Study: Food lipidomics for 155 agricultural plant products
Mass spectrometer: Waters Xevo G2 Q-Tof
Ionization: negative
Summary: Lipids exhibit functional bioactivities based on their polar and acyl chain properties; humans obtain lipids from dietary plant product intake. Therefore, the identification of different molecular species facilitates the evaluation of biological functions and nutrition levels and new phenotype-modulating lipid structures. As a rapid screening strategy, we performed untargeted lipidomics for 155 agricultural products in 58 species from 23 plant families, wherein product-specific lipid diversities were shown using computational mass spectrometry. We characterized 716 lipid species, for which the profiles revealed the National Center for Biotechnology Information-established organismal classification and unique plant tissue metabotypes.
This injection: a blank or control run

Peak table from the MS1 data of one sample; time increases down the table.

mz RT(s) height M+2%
276.736 3 1.6e2 -
695.461 4 1.7e2 -
102.948 4 4.0e2 -
170.876 4 3.7e2 -
295.045 4 2.4e2 -
219.846 5 3.6e2 -
299.008 5 1.9e2 -
232.765 5 1.7e2 -
164.833 5 1.5e2 -
168.891 5 2.8e2 -
278.738 5 2.2e2 -
174.958 5 1.7e2 -
191.863 5 1.7e2 -
143.865 6 4.0e2 -
322.715 6 3.3e2 -
180.971 6 2.0e2 -
141.866 6 4.8e2 -
341.048 6 3.6e2 -
122.894 6 2.6e2 -
324.718 6 3.2e2 -
299.003 6 2.2e2 -
182.959 7 3.7e2 -
295.040 7 1.2e2 -
274.741 7 1.2e2 -
320.714 7 5.0e2 -
174.952 7 2.8e2 -
164.837 7 2.2e2 -
191.854 7 2.0e2 -
123.059 8 2.5e2 -
252.999 8 2.4e2 -
318.716 8 1.9e2 -
178.981 8 4.7e2 -
180.898 8 2.6e2 -
146.942 8 2.7e2 -
278.740 9 3.7e2 -
256.952 9 3.2e2 -
214.886 9 1.5e2 -
295.046 9 1.4e2 -
276.742 9 2.2e2 -
340.842 10 2.8e2 -
134.988 10 1.8e2 -
125.875 10 1.4e2 -
102.948 10 3.8e2 -
182.841 10 1.4e2 -
110.038 10 3.4e2 -
166.910 10 2.3e2 -
144.879 11 2.6e2 -
168.890 11 2.4e2 -
324.707 11 1.5e2 -
286.757 11 1.4e2 -
146.937 11 2.9e2 -
341.052 12 3.6e2 -
184.916 12 1.8e2 -
109.044 13 3.0e2 -
252.999 13 2.8e2 -
136.857 13 2.6e2 -
168.907 13 1.4e2 -
106.038 13 3.8e2 -
136.863 13 2.6e2 -
182.921 13 5.0e2 -
109.034 13 4.8e2 -
189.856 13 4.2e2 -
132.868 14 4.2e2 -
322.710 14 3.8e2 -
142.877 14 2.6e2 -
182.916 14 5.0e2 -
203.944 14 1.9e2 -
320.720 15 3.8e2 -
166.910 15 2.7e2 -
137.011 15 2.6e2 -
207.931 15 1.3e2 -
265.953 16 1.5e2 -
226.906 16 1.2e2 -
137.037 16 3.6e2 -
182.837 16 1.5e2 -
320.715 16 3.8e2 -
605.893 16 2.4e2 -
171.873 16 2.0e2 -
316.946 16 1.6e2 -
107.027 16 1.4e2 -
112.984 16 3.8e2 -
167.877 16 3.7e2 -
248.959 16 3.6e2 -
316.953 16 2.8e2 -
197.961 16 2.7e2 -
169.878 17 3.0e2 -
119.947 17 1.4e2 -
106.043 17 1.1e2 -
224.902 17 3.6e2 -
322.712 18 4.9e2 -
166.904 18 3.1e2 -
164.835 18 1.4e2 -
132.866 19 4.5e2 -
214.877 19 2.5e2 -
141.865 19 5.0e2 -
206.972 19 4.7e2 -
164.841 19 1.4e2 -
170.872 20 1.6e2 -
180.900 20 1.6e2 -
144.883 20 2.8e2 -
121.028 20 1.9e2 -
256.956 20 1.5e2 -
219.845 20 3.2e2 -
168.890 21 3.1e2 -
109.047 21 2.1e2 -
122.898 21 1.7e2 -
136.862 21 4.2e2 -
136.052 21 1.4e2 -
168.908 22 2.6e2 -
205.937 22 2.0e2 -
137.010 22 4.0e2 -
162.982 22 2.3e2 -
142.882 22 2.3e2 -
276.739 22 2.2e2 -
203.938 22 1.5e2 -
141.869 22 2.8e2 -
143.866 22 2.5e2 -
178.918 22 1.3e2 -
126.881 23 1.8e2 -
214.882 23 4.5e2 -
160.840 23 3.9e2 -
295.046 24 2.7e2 -
106.039 24 1.4e2 -
102.949 24 4.6e2 -
146.935 24 3.4e2 -
256.949 24 3.2e2 -
230.767 24 3.6e2 -
184.920 24 2.7e2 -
136.910 24 2.4e2 -
168.885 24 2.0e2 -
184.950 24 1.2e2 -
142.886 24 2.7e2 -
203.939 24 2.1e2 -
190.930 25 4.7e2 -
159.886 25 3.0e2 -
234.761 25 4.3e2 -
146.939 25 4.0e2 -
341.050 25 3.2e2 -
274.742 25 1.7e2 -
252.997 25 4.8e2 -
162.981 25 1.5e2 -
219.844 26 3.2e2 -
166.908 26 3.1e2 -
123.900 26 2.8e2 -
170.866 26 2.9e2 -
324.709 26 2.3e2 -
322.712 27 3.0e2 -
164.837 27 1.3e2 -
102.950 27 2.5e2 -
298.999 27 1.8e2 -
137.005 27 2.5e2 -
106.043 27 1.8e2 -
178.972 27 3.4e2 -
253.001 27 1.9e2 -
144.883 28 2.8e2 -
141.869 28 4.6e2 -
142.885 28 4.6e2 -
143.863 28 2.5e2 -
303.942 28 2.6e2 -
136.862 28 2.3e2 -
322.724 29 2.6e2 -
166.906 29 2.1e2 -
170.878 29 2.2e2 -
219.849 29 3.1e2 -
221.843 29 4.5e2 -
313.058 30 2.2e2 -
180.975 30 2.6e2 -
252.998 30 2.3e2 -
136.867 30 3.0e2 -
322.717 31 4.0e2 -
137.011 31 4.2e2 -
253.144 31 4.1e2 -
153.900 31 1.3e2 -
341.054 31 4.0e2 -
174.952 31 2.5e2 -
146.938 32 3.0e2 -
142.886 32 1.8e2 -
203.945 32 3.0e2 -
146.882 32 1.3e2 -
122.891 32 1.5e2 -
189.862 32 4.7e2 -
182.838 32 1.5e2 -
232.765 33 1.5e2 -
209.157 33 1.2e2 -
141.869 33 5.0e2 -
144.882 33 2.2e2 -
219.845 33 3.9e2 -
142.878 33 2.1e2 -
295.045 33 1.4e2 -
189.856 34 4.3e2 -
671.469 34 1.9e2 -
166.907 34 1.4e2 -
324.711 34 2.4e2 -
178.978 34 4.4e2 -
102.948 35 4.9e2 -
322.712 35 4.1e2 -
168.907 35 2.2e2 -
168.884 35 3.8e2 -
191.859 35 2.7e2 -
203.937 35 1.2e2 -
298.999 36 2.2e2 -
214.883 36 1.5e2 -
206.973 36 4.5e2 -
320.721 36 3.8e2 -
239.064 36 2.6e2 -
132.872 37 3.9e2 -
136.862 37 2.8e2 -
144.879 37 2.7e2 -
278.736 37 1.5e2 -
124.053 37 1.2e2 -
184.949 37 2.0e2 -
143.866 37 4.7e2 -
232.763 38 1.3e2 -
271.013 38 1.3e2 -
341.052 38 4.7e2 -
295.046 38 2.8e2 -
318.717 38 2.7e2 -
182.960 38 2.1e2 -
182.837 38 1.9e2 -
216.873 38 1.6e2 -
141.874 38 4.5e2 -
134.988 39 1.9e2 -
164.838 39 2.8e2 -
136.858 39 2.6e2 -
146.938 39 2.2e2 -
168.888 39 3.0e2 -
256.957 39 3.0e2 -
203.941 39 1.3e2 -
153.898 40 1.3e2 -
171.955 40 1.1e2 -
236.104 40 2.8e2 -
276.739 40 2.1e2 -
174.962 41 1.8e2 -
221.841 41 1.2e2 -
206.971 41 4.5e2 -
228.979 41 1.5e2 -
123.898 41 1.2e2 -
182.956 42 2.7e2 -
203.937 42 1.7e2 -
184.954 42 1.4e2 -
348.982 42 1.3e2 -
322.711 42 3.4e2 -
170.879 42 2.7e2 -
320.715 43 4.2e2 -
137.011 43 1.7e2 -
278.745 43 1.4e2 -
263.883 44 1.2e2 -
274.741 45 1.2e2 -
236.103 45 4.4e2 -
142.883 45 2.2e2 -
219.848 46 4.1e2 -
256.954 46 4.8e2 -
252.995 46 4.5e2 -
221.841 46 1.5e2 -
295.046 46 3.0e2 -
134.990 46 1.2e2 -
206.973 47 3.8e2 -
299.002 47 1.9e2 -
214.878 47 1.7e2 -
164.835 47 1.7e2 -
143.865 48 2.8e2 -
137.006 48 1.7e2 -
144.882 48 2.5e2 -
203.937 48 1.4e2 -
122.896 48 1.3e2 -
313.046 48 1.8e2 -
340.839 48 1.5e2 -
206.971 48 4.6e2 -
182.838 48 1.6e2 -
184.919 48 1.5e2 -
142.882 49 2.8e2 -
168.888 49 4.5e2 -
278.736 49 1.7e2 -
219.844 49 2.9e2 -
324.713 49 1.8e2 -
234.761 49 1.4e2 -
322.711 50 4.7e2 -
113.000 50 2.2e2 -
136.864 50 2.1e2 -
391.030 50 2.0e2 -
182.956 50 2.4e2 -
136.858 50 2.5e2 -
137.008 51 2.4e2 -
220.850 51 1.6e2 -
168.885 51 2.8e2 -
216.877 51 1.5e2 -
149.914 51 1.3e2 -
252.995 51 3.1e2 -
141.874 51 1.6e2 -
141.868 52 5.0e2 -
134.989 52 2.4e2 -
164.837 52 2.3e2 -
146.940 52 1.9e2 -
190.930 53 2.1e2 -
295.044 53 1.4e2 -
122.892 53 1.3e2 -
184.917 53 1.1e2 -
144.879 53 2.6e2 -
107.026 54 4.0e2 -
134.865 54 3.8e2 -
286.753 54 1.3e2 -
185.862 54 4.4e2 -
239.071 54 3.2e2 -
180.899 54 2.8e2 -
170.872 54 1.6e2 -
252.998 54 5.0e2 -
168.888 54 4.8e2 -
122.893 54 2.1e2 -
166.906 54 1.4e2 -
265.149 55 2.7e2 -
137.014 55 2.5e2 -
239.062 55 3.2e2 -
144.884 55 2.7e2 -
121.043 55 2.1e2 -
214.880 56 2.4e2 -
221.842 56 1.7e2 -
137.009 57 2.2e2 -
109.047 57 1.9e2 -
106.041 57 1.7e2 -
185.884 57 1.2e2 -
141.871 57 4.8e2 -
148.053 57 1.4e2 -
136.911 57 1.2e2 -
322.715 58 4.8e2 -
318.720 58 3.6e2 -
144.882 58 2.6e2 -
206.970 58 4.3e2 -
170.879 58 3.8e2 -
324.713 59 1.8e2 -
256.954 59 3.1e2 -
123.057 59 2.5e2 -
146.937 59 2.2e2 -
164.837 59 1.9e2 -
205.931 59 1.8e2 -
191.858 59 1.5e2 -
261.889 59 1.4e2 -
178.980 59 3.1e2 -
134.033 59 2.4e2 -
276.742 59 1.9e2 -
142.886 60 1.9e2 -
121.040 60 2.4e2 -
189.855 60 3.6e2 -
143.865 60 4.8e2 -
106.037 60 2.2e2 -
136.862 61 3.6e2 -
170.885 61 2.5e2 -
298.999 61 2.7e2 -
274.735 61 1.5e2 -
134.988 61 1.4e2 -
320.719 61 4.5e2 -
219.844 61 3.4e2 -
195.910 61 2.4e2 -
341.047 61 3.6e2 -
214.880 62 3.2e2 -
210.899 62 2.3e2 -
169.878 62 2.0e2 -
318.714 62 2.3e2 -
164.838 63 2.0e2 -
178.974 63 3.6e2 -
221.841 63 3.0e2 -
121.029 63 1.3e2 -
212.888 63 1.8e2 -
189.862 64 3.3e2 -
206.974 64 4.1e2 -
102.947 65 3.8e2 -
142.884 65 2.3e2 -
214.879 65 2.2e2 -
106.041 65 2.2e2 -
182.836 65 1.9e2 -
107.025 65 3.0e2 -
340.830 65 1.9e2 -
162.981 65 1.4e2 -
132.869 65 4.6e2 -
146.938 65 2.4e2 -
122.894 66 3.6e2 -
256.954 66 2.8e2 -
136.050 66 1.7e2 -
170.883 66 1.2e2 -
182.919 67 4.7e2 -
324.712 67 2.7e2 -
178.974 68 2.7e2 -
278.740 68 2.5e2 -
252.996 68 2.3e2 -
303.945 68 1.6e2 -
182.923 68 4.8e2 -
221.840 68 4.1e2 -
164.837 68 2.0e2 -
189.858 68 3.8e2 -
144.881 68 3.5e2 -
219.846 68 3.3e2 -
106.038 68 1.5e2 -
299.000 69 2.6e2 -
253.000 69 2.7e2 -
318.713 69 2.8e2 -
309.176 69 1.8e2 -
168.888 70 3.7e2 -
178.982 70 2.7e2 -
341.048 70 2.4e2 -
295.044 70 2.1e2 -
143.861 70 1.9e2 -
